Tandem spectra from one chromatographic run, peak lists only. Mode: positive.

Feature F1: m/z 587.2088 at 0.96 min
132.082	2
144.084	3
146.059	9
179.035	2
181.049	3
188.071	100
189.074	16
190.072	2
205.100	33
206.101	5
207.031	4
303.012	2
383.062	4
558.020	3

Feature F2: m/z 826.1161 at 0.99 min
188.072	29
189.075	3
203.056	4
205.099	15
622.029	100
623.031	16
624.033	2
644.005	2

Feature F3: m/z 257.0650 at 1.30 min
98.979	6
105.041	5
123.047	5
151.041	14
178.031	7
179.035	100
180.039	15

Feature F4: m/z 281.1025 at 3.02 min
92.052	28
95.061	6
108.045	67
110.978	8
122.073	8
124.088	100
125.090	15
137.061	5
153.055	8
154.065	6
156.012	50
184.070	5
186.033	37
204.045	50
205.049	5
213.117	22
219.066	6
279.091	12

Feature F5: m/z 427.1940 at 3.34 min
136.076	2
156.069	3
161.061	5
163.040	3
179.035	7
203.056	2
213.112	5
231.124	4
245.111	5
263.125	12
264.137	3
365.162	2
407.166	2
425.178	100
427.195	33

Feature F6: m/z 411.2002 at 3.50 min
120.082	2
127.043	2
131.052	6
147.046	12
159.003	2
159.031	2
163.073	2
169.029	1
173.131	2
185.059	5
365.107	2
366.102	2
409.187	11
411.200	100

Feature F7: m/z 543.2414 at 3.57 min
151.040	4
181.048	5
335.096	3
367.080	3
541.227	13
543.239	100

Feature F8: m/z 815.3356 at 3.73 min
287.140	40
313.118	70
314.122	33
345.145	56
476.185	37
487.171	49
608.225	49
610.237	34
626.234	100
627.240	46
628.250	47
640.252	41
641.254	28
658.258	60
659.266	32
783.305	75
784.309	42
815.336	42

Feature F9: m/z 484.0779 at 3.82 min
167.074	12
181.048	11
185.042	28
189.091	11
202.111	13
303.051	100
304.053	20
305.059	22
324.028	46
325.034	36
340.995	28
359.009	44
360.012	9
377.019	77
378.020	15
381.014	6
395.030	45
396.029	16

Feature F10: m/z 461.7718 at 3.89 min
86.099	9
102.093	6
110.073	13
129.104	7
143.119	7
151.041	3
166.062	5
202.109	4
248.148	3
251.152	7
256.166	4
266.164	13
267.161	3
284.159	4
303.050	100
304.055	7
379.244	6
389.239	4

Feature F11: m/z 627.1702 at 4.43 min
145.054	4
151.042	10
161.064	5
177.056	16
189.056	96
190.063	51
191.071	100
192.075	12
209.082	6
361.107	11
379.119	46
380.125	11
469.128	6
542.006	11
591.147	6
623.036	8
624.035	72
625.035	14

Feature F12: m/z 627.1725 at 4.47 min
151.039	6
181.051	4
189.055	12
190.062	7
191.071	14
299.097	4
477.996	4
479.991	4
542.012	11
560.020	7
623.031	5
624.034	100
625.038	12
627.178	3

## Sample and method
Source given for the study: food metagenome
Acquired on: maXis
Study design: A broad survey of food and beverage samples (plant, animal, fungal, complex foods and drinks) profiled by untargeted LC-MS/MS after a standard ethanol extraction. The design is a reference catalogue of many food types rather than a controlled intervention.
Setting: solid material, frozen
Material: Persimmon_raw
Food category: food_source_plant
Method: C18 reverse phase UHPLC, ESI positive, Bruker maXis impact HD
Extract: ethanol-water (19:1)
Project: GFOP - Food - Beverage - Data set 1
